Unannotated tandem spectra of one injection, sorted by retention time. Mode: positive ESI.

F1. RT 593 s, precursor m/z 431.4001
46.0654 67
57.0681 67
69.0762 33
81.0692 67
93.8692 33
94.9083 33
95.0713 33
97.1032 33
99.0237 33
107.0901 33
115.0016 33
115.9636 33
129.0597 67
136.0654 100
144.8164 33
150.8963 33
164.9961 33
165.9053 33
175.1094 33
201.0756 33
212.1549 33
213.0627 33

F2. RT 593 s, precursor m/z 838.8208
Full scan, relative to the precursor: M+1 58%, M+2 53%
98.9902 67
130.9216 67
155.8916 33
158.8393 33
253.8594 33
260.0136 33
261.8434 33
263.1617 33
263.8827 67
264.8721 33
265.8451 33
280.2723 33
296.3084 33
302.0695 33
537.5200 67
551.5328 100
565.5454 100
733.4384 67
735.3198 67
808.8501 67
820.9698 67
838.8116 100

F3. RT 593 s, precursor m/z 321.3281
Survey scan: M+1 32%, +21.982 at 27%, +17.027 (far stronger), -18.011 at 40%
45.0193 50
69.0726 100
85.0497 50
114.0705 50
124.9137 50
131.0952 50
149.0272 100
152.8272 50
164.0370 50
179.1155 50
180.1647 50
198.8517 50
207.8333 50
208.8191 43
216.9966 50
234.2507 50
244.0981 50
244.2606 50
254.0742 50
291.3098 50
303.1548 50
304.0486 50

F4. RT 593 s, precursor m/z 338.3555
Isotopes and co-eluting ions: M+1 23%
43.0563 16
55.0552 31
57.0713 40
67.0587 16
69.0726 100
71.0867 23
81.0730 30
83.0872 86
85.1028 22
86.0636 13
95.0890 52
97.1045 90
100.0781 20
107.0872 17
109.1050 21
111.1209 16
114.0961 31
121.1028 31
125.0991 35
135.1194 26
139.1133 20
149.1302 16

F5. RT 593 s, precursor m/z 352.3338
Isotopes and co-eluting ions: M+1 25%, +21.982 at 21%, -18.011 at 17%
55.0593 33
67.0518 33
69.0352 33
71.0867 33
81.0730 67
83.0846 67
85.1028 33
87.0442 33
97.1031 33
106.9912 33
109.1109 33
110.1320 33
118.1317 33
119.0883 33
123.1186 67
132.0512 33
133.0770 33
136.0670 33
137.1198 33
139.1448 33
149.1387 100
178.0563 67

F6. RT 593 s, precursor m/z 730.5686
173.9916 34
179.9214 17
182.9673 17
183.1099 17
184.0792 100
207.0863 17
208.7866 17
213.2267 17
214.2026 17
214.7521 17
215.1044 17
316.3223 17
316.8299 17
327.8864 17
329.1040 17
511.8808 34
616.8511 34
631.4462 34
632.8207 34
650.8360 34
676.7966 34
694.7671 51

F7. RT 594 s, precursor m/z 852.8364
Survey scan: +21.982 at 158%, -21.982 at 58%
69.0376 50
177.0825 25
183.8886 25
188.1148 25
188.9619 25
196.2483 25
201.7976 25
203.1895 25
233.1958 50
265.8908 25
275.8361 25
280.2228 25
537.1777 50
542.9945 50
551.5226 75
565.5452 50
578.5498 50
579.5610 100
593.5703 50
694.0375 50
702.8102 50
730.5939 50

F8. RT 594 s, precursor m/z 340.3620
44.0505 50
69.0691 50
73.0673 50
81.0717 50
83.0910 50
85.1041 50
90.0567 100
95.0863 50
96.0934 50
97.1004 50
110.1055 50
116.9372 26
121.1028 26
122.1101 50
123.1014 26
130.0113 26
133.1095 50
135.9719 26
139.0802 26
149.1387 26
223.9810 50
250.9923 50

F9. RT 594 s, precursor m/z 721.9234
69.0341 25
186.1960 13
194.0534 13
221.0147 13
228.2880 13
228.7681 13
229.8918 13
231.8329 13
237.7461 13
238.2469 13
239.8984 13
247.1376 13
251.1237 13
253.2282 13
258.2738 13
289.9681 25
386.4773 13
425.9302 25
473.3808 25
614.8492 100
622.8903 25
632.8525 25

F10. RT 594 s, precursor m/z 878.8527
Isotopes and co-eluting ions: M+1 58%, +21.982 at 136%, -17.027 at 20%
46.0644 24
295.3148 12
310.8398 12
404.3785 12
416.8544 12
420.0109 12
422.7429 12
433.5164 12
437.9756 12
438.3286 12
444.8374 12
462.4944 24
469.1523 24
577.5463 60
578.5397 24
579.5643 60
591.5553 24
604.5810 24
605.5696 89
627.9901 24
842.9641 24
878.8533 100

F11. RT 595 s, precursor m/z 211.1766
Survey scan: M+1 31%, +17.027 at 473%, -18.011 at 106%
50.9681 50
56.0314 50
57.0373 50
59.0556 50
68.0521 50
68.9162 50
70.0690 50
71.0524 100
81.0730 50
82.0643 50
85.0666 50
89.0792 50
95.0809 50
105.0753 50
111.0070 50
114.9248 50
116.8887 100
133.8369 50
133.9427 50
137.9077 50
139.1317 50
141.0546 50

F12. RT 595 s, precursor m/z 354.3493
41.0388 15
59.0513 15
70.0479 15
72.0641 15
75.0581 15
81.0768 15
83.0898 15
87.0495 15
89.0593 15
95.0850 15
97.1004 15
116.0560 15
119.0900 15
153.0046 15
162.0524 30
172.0102 15
175.1337 15
186.0294 30
235.8108 30
285.9047 100
340.9391 30
341.9259 45

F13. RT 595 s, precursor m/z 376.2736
41.0217 50
46.0473 50
81.0718 50
81.9422 50
87.9751 50
90.1275 50
109.0713 50
113.0582 50
115.8729 50
125.0992 50
126.0236 50
130.9602 50
136.0572 50
140.0682 50
151.8352 50
169.1030 50
171.1119 50
190.2199 50
193.0603 50
203.7630 50
322.9709 100
366.8304 100

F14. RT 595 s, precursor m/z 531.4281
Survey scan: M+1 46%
55.0177 9
57.0702 18
60.9892 9
69.0738 9
71.0903 18
73.0325 18
85.1068 18
86.9918 9
89.0089 18
97.1046 18
99.1203 27
105.0018 100
111.1210 9
113.1404 9
119.1007 9
123.0157 36
125.0740 9
159.0147 9
177.0284 18
273.1957 18
345.2159 18
531.4218 18

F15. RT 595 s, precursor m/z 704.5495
105.0061 50
184.0870 75
208.0766 25
219.7902 25
224.0253 25
267.3022 25
269.8518 25
274.0187 25
287.9115 25
296.0086 25
305.0446 25
312.0554 25
356.8671 25
370.3433 25
372.1278 25
373.1125 25
375.1159 25
390.1719 25
400.9665 25
576.5541 50
606.8088 50
704.5442 100

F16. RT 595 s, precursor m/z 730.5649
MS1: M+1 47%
156.0320 25
184.0793 50
193.2458 25
203.0214 25
208.0807 25
213.0381 25
214.1369 25
215.2262 25
250.2427 25
263.1458 25
275.0526 25
383.0702 25
391.0469 25
413.2014 25
418.0923 25
425.4695 50
430.3156 25
616.8445 50
632.8035 75
694.8010 50
721.3250 50
730.5602 100

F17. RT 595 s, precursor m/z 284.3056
45.0354 38
57.0724 38
102.0988 19
107.0901 19
112.9999 19
117.0179 19
120.0212 19
123.0095 19
125.0002 19
130.1316 19
130.8814 19
133.0869 38
136.0720 100
137.8466 19
140.9661 19
142.1080 19
149.1097 19
151.0327 19
151.1848 19
152.0413 19
239.1003 38
284.3053 57

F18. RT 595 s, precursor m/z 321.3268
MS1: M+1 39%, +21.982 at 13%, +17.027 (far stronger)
69.0727 100
75.9177 50
96.9316 50
97.9276 50
102.9640 50
105.0637 50
107.0858 50
109.1007 50
122.9113 50
135.1228 50
136.0966 50
138.0645 50
139.0935 50
142.0511 50
149.0325 100
149.1337 50
151.0828 50
159.1193 50
163.0720 50
172.8757 50
176.2196 50
179.8745 50

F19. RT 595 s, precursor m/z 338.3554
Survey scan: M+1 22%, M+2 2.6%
43.0563 24
55.0552 28
57.0713 50
67.0541 19
69.0715 100
71.0868 45
81.0705 52
83.0873 74
85.1029 28
93.0730 15
95.0877 51
97.1032 79
100.0782 29
107.0887 29
109.1051 22
111.1210 39
114.0917 33
121.1044 26
125.0992 22
135.1212 37
149.1371 15
338.3516 16

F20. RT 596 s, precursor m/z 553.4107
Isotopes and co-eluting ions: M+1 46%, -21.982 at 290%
83.0898 25
95.0905 25
149.0033 12
156.1760 12
159.1920 12
161.7967 12
161.9540 12
168.0246 12
211.2450 12
212.2430 12
213.1017 12
215.1829 12
221.2051 12
224.0821 12
224.2462 12
277.3134 25
290.1813 25
313.1885 100
354.7304 25
355.0720 25
440.3909 25
546.2385 25

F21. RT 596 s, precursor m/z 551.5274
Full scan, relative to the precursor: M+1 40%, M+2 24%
80.0011 100
127.0433 100
217.2621 100
221.0862 100
227.9318 100
264.9571 50
265.9073 50
266.8064 50
274.2307 50
275.0179 50
275.2976 50
275.7525 50
318.3206 100
355.0829 100
364.9490 100
383.6732 100
410.1081 100
436.3572 100
471.8631 100
502.5605 100
518.2382 100
535.8016 100

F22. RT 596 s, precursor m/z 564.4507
45.0335 40
76.0586 40
89.0647 40
120.9978 100
129.0088 40
169.2036 40
184.1844 40
193.0195 60
211.0369 40
224.8825 40
313.7610 40
316.0729 40
342.9144 80
351.4219 40
410.0540 40
414.1651 40
416.9182 40
449.9034 40
470.8196 40
484.8308 40
506.1174 40
516.7900 40

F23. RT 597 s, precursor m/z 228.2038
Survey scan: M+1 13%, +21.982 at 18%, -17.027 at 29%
41.0407 15
43.0554 7
44.0133 7
46.0655 7
55.0563 51
57.0714 7
58.9747 7
67.0554 72
69.0727 30
71.0489 7
77.0423 7
79.0524 7
81.0706 57
83.0899 21
91.0572 11
93.0731 15
95.0878 100
97.1019 18
98.1002 7
100.1163 7
107.0888 7
109.1052 35

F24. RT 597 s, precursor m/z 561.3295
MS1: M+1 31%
57.9207 20
235.9815 20
287.7496 20
318.7671 10
318.9503 10
319.2741 10
319.7137 10
320.1084 10
358.1695 20
386.2431 20
390.3306 20
411.1247 20
479.5322 20
489.3033 41
496.0537 20
516.0427 20
517.2981 70
523.4277 20
532.2876 20
534.3193 100
543.1100 20
543.2705 20

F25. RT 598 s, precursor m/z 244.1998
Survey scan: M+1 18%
55.0543 59
57.0693 41
67.0577 32
69.0704 100
79.0574 41
81.0706 41
83.0887 65
84.0484 21
84.9695 21
86.0964 21
93.0718 97
95.0892 53
97.1020 53
99.0477 21
107.0845 41
108.0435 21
108.8954 21
109.0656 32
112.0549 41
114.0903 32
121.1077 32
163.0776 32

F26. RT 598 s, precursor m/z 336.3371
81.0732 100
89.0621 100
93.0718 100
97.1034 100
109.1008 100
121.1046 100
135.1198 50
138.9479 50
142.1233 50
143.1438 50
144.8742 50
145.9079 50
147.1293 100
148.0889 50
155.0753 100
157.0556 100
161.1415 100
182.0886 100
185.0514 100
191.7895 100
213.0774 100
261.7961 100

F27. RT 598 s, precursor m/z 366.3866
57.0703 55
70.0668 37
71.0892 37
83.0477 37
85.1069 37
97.0660 55
101.0649 37
109.1023 37
116.0728 100
134.8226 18
135.1328 37
136.0099 18
137.1250 18
139.1136 18
147.0832 37
149.0258 37
191.1886 37
245.8584 37
320.1111 37
338.3082 37
348.2075 37
359.0346 37

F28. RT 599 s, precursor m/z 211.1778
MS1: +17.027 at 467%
43.0195 100
44.0506 39
55.0198 39
56.0514 39
58.9186 39
59.0492 100
60.0523 61
65.0407 61
67.0565 78
70.0656 78
71.0478 39
79.0549 61
81.0731 61
82.0313 39
83.0618 39
93.0704 61
95.0865 61
96.0840 61
108.0465 61
125.0993 78
184.0853 61
194.0734 78

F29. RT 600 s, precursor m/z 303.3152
67.0576 100
85.1029 100
93.0772 100
98.0640 52
100.9010 52
101.0267 52
102.0236 52
106.1470 52
109.0684 52
109.8742 52
113.0583 52
114.0647 52
117.9456 52
121.1061 52
127.9764 52
130.0500 52
207.2080 100
214.0014 100
227.1516 100
242.9339 100
246.0874 100
260.9461 100

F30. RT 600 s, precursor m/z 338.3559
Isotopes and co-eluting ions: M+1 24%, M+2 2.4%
43.0563 24
55.0542 37
57.0724 70
67.0565 26
69.0715 100
71.0880 78
81.0706 61
83.0886 89
85.1016 25
93.0704 20
95.0878 61
97.1033 96
100.0783 18
107.0888 23
109.1037 32
111.1196 43
114.0962 35
121.1045 35
135.1213 45
149.1338 39
303.3144 20
338.3545 26

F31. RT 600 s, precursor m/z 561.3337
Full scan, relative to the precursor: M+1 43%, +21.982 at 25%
46.0683 26
69.0692 26
83.0886 26
169.8935 13
203.8173 13
205.1960 13
207.2161 13
207.9491 26
213.1121 13
216.8955 13
233.2326 26
276.7545 13
338.3493 26
357.8317 26
398.0314 26
445.9711 26
451.2606 26
472.4615 26
489.2908 51
517.2787 65
534.3094 100
543.3883 26

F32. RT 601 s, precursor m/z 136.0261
65.0395 8
67.0288 8
77.0373 6
82.0414 5
91.0558 9
92.0266 19
93.0595 3
94.0423 12
109.0141 24
119.0378 100
136.0278 37

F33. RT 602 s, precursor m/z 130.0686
40.0225 2
41.0406 19
42.0415 2
43.0204 3
44.0505 4
45.0335 2
46.0664 2
53.0386 3
55.0552 2
56.0493 20
57.0713 6
60.0468 4
65.0384 2
70.0667 17
71.0524 3
77.0398 30
83.0604 3
84.0470 39
102.0463 3
103.0567 44
128.0543 4
130.0660 100

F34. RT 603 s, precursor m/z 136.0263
65.0395 10
67.0300 7
77.0386 6
82.0427 2
91.0558 9
92.0266 21
94.0423 13
109.0112 34
119.0379 100
136.0262 52

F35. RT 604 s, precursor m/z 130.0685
41.0379 9
43.0203 2
44.0487 2
51.0243 2
53.0406 2
53.9131 1
55.0312 1
56.0503 15
57.0692 4
59.0836 1
60.0468 2
70.0655 16
71.0524 1
72.9904 1
75.0300 1
77.0397 14
79.9143 1
84.0456 18
102.0505 2
103.0567 27
128.0558 3
130.0691 100

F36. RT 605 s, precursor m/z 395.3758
47.9968 50
57.0681 79
59.9064 50
67.0553 79
69.0703 50
70.1020 50
71.0856 50
81.0743 50
84.8735 50
85.0640 79
86.0754 50
95.0891 79
97.0658 50
109.1080 50
111.0810 50
113.0612 50
129.1092 50
141.1246 50
360.3427 79
361.3278 79
377.3784 100
378.3592 79

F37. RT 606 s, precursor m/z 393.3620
43.0379 9
57.0713 18
67.0553 9
71.0880 18
81.0807 9
88.9400 9
95.0878 9
97.1033 14
109.0978 9
112.1278 9
116.0576 9
116.9723 9
123.0813 9
128.9465 9
140.9078 9
147.1155 9
149.0308 46
150.0310 31
151.0311 38
191.1476 14
293.2106 14
376.2793 100

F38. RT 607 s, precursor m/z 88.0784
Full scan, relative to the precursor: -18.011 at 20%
42.0342 18
43.0194 100
44.0515 5
46.0664 35
53.0395 3
56.0524 14
58.0308 3
60.0457 8
70.0690 3
88.0779 9

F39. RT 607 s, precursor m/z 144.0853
41.0397 15
43.0194 11
44.0505 7
54.0329 7
55.0542 7
56.0524 7
57.0363 7
70.0690 11
79.0573 7
81.0692 7
84.0727 7
91.0544 15
98.0611 15
102.0490 11
103.0581 11
113.0328 11
115.0544 15
117.0741 7
128.0526 15
129.0629 7
142.0695 7
144.0867 100

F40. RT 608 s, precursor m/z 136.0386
65.0394 14
67.0299 7
77.0397 21
82.0439 3
91.0597 8
92.0278 17
94.0435 7
109.0125 57
119.0377 100

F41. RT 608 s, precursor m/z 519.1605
75.0677 18
89.0632 18
116.9357 18
119.0377 28
136.0260 18
147.0692 18
159.0677 37
167.0004 18
190.2042 18
197.0444 18
199.1867 18
240.9617 37
254.8207 18
281.0585 46
300.9370 18
319.6528 18
320.8903 18
367.8967 18
404.9184 28
422.9306 78
482.9009 67
500.9068 100

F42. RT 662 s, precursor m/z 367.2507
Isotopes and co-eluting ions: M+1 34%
57.0714 4
81.0718 4
95.0892 3
100.0207 3
101.0620 3
105.0696 5
107.0844 3
109.1052 4
109.9951 3
114.8963 3
117.0757 4
121.1030 4
127.0766 3
133.1064 5
176.1489 100
190.0883 11
212.1183 4
229.1470 4
244.1644 93
262.1826 4
308.2170 7
349.2439 7

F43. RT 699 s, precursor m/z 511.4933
57.0713 100
85.1055 100
97.9666 64
99.1203 64
104.0880 64
111.0470 64
113.1330 100
122.1103 64
123.1203 64
125.1039 64
125.8832 64
127.1494 64
129.0614 100
133.0885 100
141.9172 64
142.0981 64
145.0111 64
147.1615 64
151.1416 64
165.8838 64
190.9902 64
225.8909 100

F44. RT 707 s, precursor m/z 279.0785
57.0714 11
149.0292 100
201.0520 7

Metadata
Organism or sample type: Homo sapiens
MS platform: ABI Sciex 6600 TripleTOF
Genotype: wild type
Strain: MCF-7
Material: breast cancer cells
Sample: chromatography: Reversed phase; ACQUITY UPLC BEH Amide (100 x 2.1mm,1.7um)
Dataset: Untargeted metabolomic profile in control and YEATS4 knockdown MCF-7 cells
